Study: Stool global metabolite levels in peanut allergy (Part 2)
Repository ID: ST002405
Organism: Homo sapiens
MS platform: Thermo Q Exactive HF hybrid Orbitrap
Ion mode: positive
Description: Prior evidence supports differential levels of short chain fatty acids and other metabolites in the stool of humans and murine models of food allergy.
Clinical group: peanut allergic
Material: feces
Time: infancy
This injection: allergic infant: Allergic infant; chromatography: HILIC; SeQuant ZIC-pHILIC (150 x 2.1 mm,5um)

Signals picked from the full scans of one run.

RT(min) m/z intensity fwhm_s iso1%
7.61 133.133 1.2e5 14 -
7.61 262.097 1.2e5 7 -
7.61 362.173 1.2e5 6 -
7.64 239.134 4.1e5 27 -
7.64 298.131 3.2e5 9 -
7.64 190.108 3.1e5 9 -
7.64 132.157 2.5e5 17 -
7.64 279.132 2.0e5 16 -
7.64 252.135 1.9e5 22 -
7.64 416.220 1.7e5 13 -
7.64 349.159 1.5e5 11 -
7.64 86.111 1.5e5 16 -
7.64 269.126 1.5e5 9 -
7.64 359.191 1.5e5 17 -
7.64 543.275 1.4e5 6 -
7.64 297.154 1.3e5 14 -
7.64 211.069 1.2e5 8 -
7.64 139.149 1.1e5 11 -
7.64 201.088 1.1e5 17 -
7.64 131.770 1.1e5 16 -
7.64 569.293 1.1e5 9 -
7.66 174.071 6.4e5 11 -
7.66 340.174 6.0e5 11 -
7.66 501.752 5.9e5 14 50
7.66 530.261 2.5e5 14 -
7.66 331.160 2.0e5 11 -
7.66 90.056 1.9e5 11 -
7.66 376.231 1.9e5 11 -
7.66 451.249 1.8e5 9 -
7.66 171.150 1.7e5 11 -
7.66 354.283 1.7e5 22 -
7.66 137.027 1.6e5 13 -
7.66 86.083 1.4e5 17 -
7.66 310.115 1.3e5 11 -
7.66 456.245 1.2e5 9 -
7.69 340.177 5.7e5 11 -
7.69 213.124 4.6e5 57 -
7.69 114.056 4.1e5 13 -
7.69 359.104 3.7e5 13 -
7.69 186.077 2.9e5 14 -
7.69 132.118 2.7e5 22 -
7.69 132.047 2.3e5 17 -
7.69 261.636 2.1e5 11 -
7.69 262.166 2.1e5 20 -
7.69 217.098 1.9e5 7 -
7.69 262.164 1.9e5 18 -
7.69 97.029 1.7e5 8 -
7.69 227.127 1.5e5 10 -
7.69 174.660 1.5e5 11 -
7.69 178.071 1.4e5 13 -
7.69 460.310 1.4e5 7 -
7.69 408.196 1.4e5 5 -
7.69 192.124 1.3e5 9 -
7.69 381.185 1.3e5 11 -
7.69 345.656 1.2e5 14 -
7.69 76.040 1.1e5 10 -
7.69 267.121 1.1e5 16 -
7.69 268.090 1.1e5 17 -
7.69 246.179 1.0e5 12 -
7.72 188.092 7.0e5 13 7
7.72 227.104 6.8e5 13 -
7.72 312.112 6.5e5 11 -
7.72 312.110 6.3e5 10 -
7.72 174.155 6.3e5 13 -
7.72 247.132 5.7e5 36 -
7.72 133.099 5.5e5 17 -
7.72 306.136 4.6e5 13 -
7.72 222.096 4.3e5 16 -
7.72 188.111 4.1e5 37 -
7.72 239.136 4.0e5 11 -
7.72 134.081 3.9e5 42 -
7.72 306.138 3.8e5 13 -
7.72 279.135 3.0e5 9 -
7.72 359.108 2.8e5 11 -
7.72 132.087 2.7e5 15 -
7.72 304.157 2.4e5 8 -
7.72 168.066 2.4e5 11 -
7.72 257.141 2.3e5 18 -
7.72 340.670 2.1e5 20 -
7.72 214.092 1.9e5 57 -
7.72 272.149 1.6e5 5 -
7.72 306.130 1.6e5 10 -
7.72 232.119 1.6e5 14 -
7.72 200.093 1.5e5 24 -
7.72 367.170 1.5e5 10 -
7.72 236.094 1.4e5 16 -
7.72 233.114 1.4e5 20 -
7.72 226.119 1.4e5 8 -
7.72 236.096 1.4e5 11 -
7.72 294.117 1.3e5 12 -
7.72 203.082 1.2e5 9 -
7.72 233.112 9.9e4 10 -
7.74 281.101 7.5e5 10 -
7.74 173.129 7.1e5 14 -
7.74 281.098 6.6e5 10 -
7.74 186.088 5.2e5 10 -
7.74 239.114 5.0e5 16 -
7.74 202.119 3.2e5 17 -
7.74 241.079 3.2e5 8 -
7.74 350.194 2.9e5 8 -
7.74 220.100 2.4e5 10 -
7.74 85.029 2.2e5 14 -
7.74 365.093 1.4e5 8 -
7.74 234.133 1.4e5 10 -
7.74 377.224 1.3e5 7 -
7.74 310.112 1.3e5 11 -
7.77 239.112 5.9e5 16 -
7.77 271.076 5.6e5 15 -
7.77 227.102 5.2e5 15 -
7.77 276.154 3.8e5 16 -
7.77 199.084 3.4e5 25 -
7.77 276.157 3.4e5 15 -
7.77 371.209 3.1e5 13 -
7.77 241.081 3.1e5 8 -
7.77 350.190 2.9e5 10 -
7.77 218.101 2.9e5 40 -
7.77 112.076 2.8e5 11 -
7.77 358.199 2.8e5 6 -
7.77 293.170 2.7e5 6 -
7.77 332.143 2.5e5 18 -
7.77 330.193 2.3e5 16 -
7.77 230.115 2.1e5 11 -
7.77 639.339 2.0e5 22 -
7.77 355.104 1.6e5 8 -
7.77 293.134 1.5e5 8 -
7.77 530.765 1.5e5 19 -
7.77 541.259 1.5e5 10 -
7.77 260.150 1.4e5 5 -
7.77 477.267 1.4e5 8 -
7.77 227.109 1.3e5 11 -
7.77 107.874 1.3e5 15 -
7.77 118.050 1.1e5 10 -
7.80 132.129 7.7e5 10 -
7.80 205.126 7.1e5 20 -
7.80 244.130 5.7e5 8 -
7.80 232.128 5.2e5 15 -
7.80 330.189 4.6e5 10 -
7.80 112.076 4.5e5 15 -
7.80 178.107 4.3e5 13 -
7.80 332.147 3.2e5 19 -
7.80 159.616 3.0e5 13 -
7.80 145.050 2.6e5 27 -
7.80 95.061 2.4e5 6 -
7.80 87.045 2.4e5 11 -
7.80 239.636 2.2e5 6 -
7.80 413.213 2.0e5 5 -
7.80 96.082 2.0e5 5 -
7.80 355.102 2.0e5 11 -
7.80 266.107 2.0e5 8 -
7.80 213.087 1.9e5 10 -
7.80 230.113 1.9e5 16 -
7.80 186.076 1.7e5 35 -
7.82 161.094 8.1e5 11 -
7.82 141.096 8.0e5 6 -
7.82 146.081 7.2e5 11 -
7.82 208.060 6.9e5 13 -
7.82 124.076 5.4e5 8 -
7.82 158.118 4.4e5 6 -
7.82 171.077 4.1e5 11 -
7.82 163.060 3.9e5 15 -
7.82 164.092 3.2e5 24 -
7.82 87.045 2.3e5 6 -
7.82 159.618 2.2e5 11 -
7.82 160.578 2.1e5 10 -
7.82 159.654 2.0e5 6 -
7.85 113.054 7.3e5 6 -
7.85 95.061 5.0e5 8 -
7.85 232.130 4.1e5 22 -
7.85 199.082 3.8e5 21 -
7.85 163.133 3.6e5 40 -
7.85 186.112 3.3e5 18 -
7.85 84.045 3.1e5 8 -
7.85 492.254 2.9e5 33 -
7.85 178.108 2.7e5 5 -
7.85 100.076 2.3e5 10 -
7.85 340.673 2.1e5 18 -
7.85 155.045 2.1e5 10 -
7.85 146.981 1.5e5 13 -
7.88 186.113 5.3e5 13 -
7.88 184.064 4.8e5 18 -
7.88 184.059 4.3e5 11 -
7.88 167.057 3.5e5 10 -
7.88 171.077 2.9e5 7 -
7.88 173.093 2.7e5 13 -
7.88 81.045 2.6e5 10 -
7.88 328.162 2.2e5 9 -
7.88 639.332 2.1e5 20 -
7.88 261.149 1.8e5 8 -
7.88 267.097 1.7e5 12 -
7.88 275.643 1.7e5 30 -
7.88 107.876 1.0e5 37 -
7.90 248.095 6.7e5 12 -
7.90 130.087 6.0e5 26 -
7.90 122.072 2.7e5 5 -
7.90 113.048 2.3e5 9 -
7.90 140.668 2.0e5 8 -
7.90 177.076 1.7e5 34 -
7.90 400.179 1.6e5 13 -
7.90 385.170 1.4e5 5 -
7.90 141.126 1.3e5 8 -
7.90 159.066 1.3e5 17 -
7.90 239.104 1.1e5 18 -
7.93 162.039 8.0e5 17 -
7.93 130.087 7.0e5 20 -
7.93 184.065 6.1e5 17 -
7.93 130.058 3.9e5 5 -
7.93 118.109 3.7e5 9 -
7.93 328.160 2.0e5 17 -
7.93 132.463 1.7e5 13 -
7.93 180.160 1.5e5 21 -
7.93 162.151 1.2e5 12 -
7.96 314.173 3.5e5 20 -
7.96 258.146 3.5e5 9 -
7.96 112.073 2.5e5 16 -
7.96 261.147 2.0e5 18 -
7.96 354.283 1.9e5 17 -
7.96 273.121 1.7e5 10 -
7.96 351.126 1.6e5 9 -
7.96 118.392 1.6e5 21 -
7.96 161.587 1.5e5 13 -
7.96 261.143 1.2e5 18 -
7.99 296.169 7.5e5 14 15
7.99 253.131 7.3e5 18 9
7.99 296.172 6.9e5 14 17
7.99 342.183 4.7e5 17 -
7.99 112.072 3.6e5 10 -
7.99 175.108 2.5e5 15 -
7.99 492.260 2.3e5 31 25
7.99 224.096 2.2e5 12 -
7.99 139.149 1.7e5 13 -
7.99 132.048 1.5e5 14 -
7.99 107.877 1.2e5 12 -
8.02 184.059 5.0e5 15 -
8.02 138.116 4.0e5 10 -
8.02 314.169 3.0e5 35 -
8.02 258.143 2.7e5 15 -
8.02 163.073 2.6e5 13 -
8.02 131.071 2.3e5 23 -
8.02 132.047 2.2e5 18 -
8.02 86.112 2.2e5 20 -
8.02 319.193 1.8e5 16 -
8.02 174.077 1.4e5 20 -
8.02 254.132 1.3e5 9 -
8.05 253.128 7.4e5 20 9
8.05 134.033 7.3e5 19 -
8.05 83.050 5.3e5 17 -
8.05 69.071 4.8e5 15 -
8.05 118.133 3.0e5 18 -
8.05 190.090 2.9e5 15 -
8.05 118.101 2.6e5 16 -
8.05 519.272 2.0e5 17 -
8.05 118.071 1.6e5 17 -
8.05 118.369 1.4e5 11 -
8.05 298.150 1.3e5 19 -
8.07 119.084 8.0e5 17 -
8.07 133.100 6.3e5 15 -
8.07 174.113 6.0e5 7 -
8.07 140.069 5.9e5 21 -
8.07 180.066 5.3e5 10 -
8.07 211.068 5.0e5 11 -
8.07 138.116 4.8e5 8 -
8.07 211.070 4.6e5 17 -
8.07 320.180 4.5e5 10 -
8.07 281.141 3.8e5 17 16
8.07 172.061 3.7e5 11 -
8.07 262.130 3.5e5 17 -
8.07 166.087 3.2e5 8 -
8.07 118.393 3.1e5 16 -
8.07 177.076 2.5e5 20 -
8.07 100.076 2.2e5 7 -
8.07 286.114 2.0e5 10 -
8.07 354.155 1.9e5 17 -
8.07 175.108 1.7e5 11 -
8.07 209.039 1.6e5 12 -
8.07 316.100 1.6e5 25 -
8.07 204.106 1.6e5 10 -
8.07 266.124 1.4e5 5 -
8.07 132.082 1.3e5 13 -
8.07 86.112 1.3e5 17 -
8.07 346.159 1.2e5 11 -
8.10 117.782 3.4e5 13 -
8.10 262.127 3.2e5 15 -
8.10 320.183 3.2e5 10 -
8.10 294.120 3.1e5 17 -
8.10 131.742 2.7e5 20 -
8.10 302.119 2.2e5 11 -
8.10 196.097 1.6e5 10 -
8.10 549.277 1.5e5 10 -
8.10 266.101 1.4e5 11 -
8.13 275.141 6.6e5 36 34
8.13 260.139 5.9e5 16 22
8.13 167.092 5.1e5 10 -
8.13 188.103 4.8e5 17 9
8.13 300.343 4.8e5 22 -
8.13 260.142 4.1e5 22 32
8.13 118.100 3.6e5 18 -
8.13 118.040 2.8e5 20 -
8.13 149.081 2.4e5 15 -
8.13 165.076 2.2e5 10 -
8.13 132.118 2.0e5 15 -
8.13 184.118 2.0e5 11 -
8.13 117.806 1.6e5 13 -
8.13 113.060 1.5e5 13 -
8.13 197.092 1.5e5 11 -
8.13 96.220 1.5e5 16 -
8.13 249.123 1.3e5 15 -
8.13 86.359 1.2e5 39 -
8.13 217.069 1.2e5 10 -
8.13 107.873 1.1e5 8 -
8.16 132.076 6.0e5 10 -
8.16 294.117 4.9e5 25 -
8.16 292.152 3.4e5 13 -
8.16 292.149 3.4e5 16 -
8.16 260.641 2.3e5 10 -
8.16 198.075 1.9e5 16 -
8.16 302.122 1.8e5 18 -
8.16 336.175 1.8e5 17 -
8.16 149.081 1.8e5 8 -
8.16 257.148 1.5e5 13 -
8.16 214.090 1.5e5 8 -
8.16 349.172 1.3e5 5 -
8.18 189.073 6.4e5 11 -
8.18 118.065 6.1e5 9 -
8.18 275.144 5.6e5 34 -
8.18 167.092 2.6e5 9 -
8.18 268.103 2.3e5 19 -
8.18 134.081 1.9e5 6 -
8.18 248.114 1.8e5 13 -
8.18 248.150 1.7e5 17 -
8.18 290.144 1.5e5 15 -
8.18 272.134 1.4e5 8 -
8.21 188.104 6.7e5 20 -
8.21 227.063 3.4e5 14 -
8.21 268.106 2.3e5 17 -
8.24 150.025 7.2e5 7 -
8.24 139.020 2.7e5 8 -
8.24 160.607 1.4e5 12 -
8.24 146.981 1.3e5 12 -
8.24 248.148 1.2e5 22 -
8.24 206.085 1.2e5 15 -
8.24 184.077 1.1e5 8 -
8.24 232.118 1.1e5 10 -
8.26 150.091 7.0e5 9 -
8.26 161.055 6.8e5 11 -
8.26 161.128 6.0e5 5 -
8.26 171.113 4.1e5 26 -
8.26 227.065 3.6e5 17 -
8.26 139.079 3.0e5 5 -
8.26 109.064 2.0e5 6 -
8.26 205.149 1.7e5 5 -
8.26 156.037 1.6e5 8 -
8.26 449.234 1.5e5 12 -
8.26 70.066 1.4e5 17 -
8.26 192.086 1.3e5 23 -
8.26 238.126 1.3e5 12 -
8.26 149.992 1.1e5 9 -
8.26 238.129 1.0e5 11 -
8.29 138.049 6.1e5 18 -
8.29 151.058 5.1e5 12 -
8.29 332.147 3.1e5 17 -
8.29 308.132 2.2e5 20 -
8.29 236.183 2.1e5 20 -
8.29 121.040 2.0e5 11 -
8.29 308.135 1.9e5 17 -
8.29 151.057 1.8e5 19 -
8.29 149.622 1.3e5 18 -
8.29 106.050 1.3e5 9 -
8.29 252.106 1.3e5 15 -
8.29 409.185 1.3e5 9 -
8.29 365.165 1.3e5 12 -
8.29 365.169 1.3e5 11 -
8.29 181.049 1.1e5 11 -
8.29 150.497 9.9e4 9 -
8.31 321.178 8.0e5 10 12
8.31 218.113 6.0e5 12 -
8.31 158.068 5.4e5 16 -
8.31 147.077 4.2e5 10 -
8.31 90.056 2.9e5 18 -
8.31 201.088 2.6e5 11 -
8.31 166.087 2.5e5 35 -
8.31 365.180 2.3e5 14 -
8.31 146.061 2.2e5 20 -
8.31 129.102 2.1e5 6 -
8.31 365.184 2.1e5 10 -
8.31 100.076 1.9e5 24 -
8.31 140.048 1.6e5 11 -
8.31 182.082 1.5e5 9 -
8.31 419.239 1.3e5 12 -
8.31 373.159 1.2e5 16 -
8.31 87.027 1.2e5 7 -
8.31 155.075 1.2e5 7 -
8.31 140.035 1.1e5 16 -
8.31 259.176 1.1e5 17 -
8.31 123.041 1.1e5 10 -
8.31 187.072 1.1e5 11 -
8.31 145.069 1.0e5 7 -
8.34 150.092 7.1e5 12 -
8.34 161.129 6.7e5 11 -
8.34 155.069 5.6e5 14 -
8.34 218.115 5.6e5 12 -
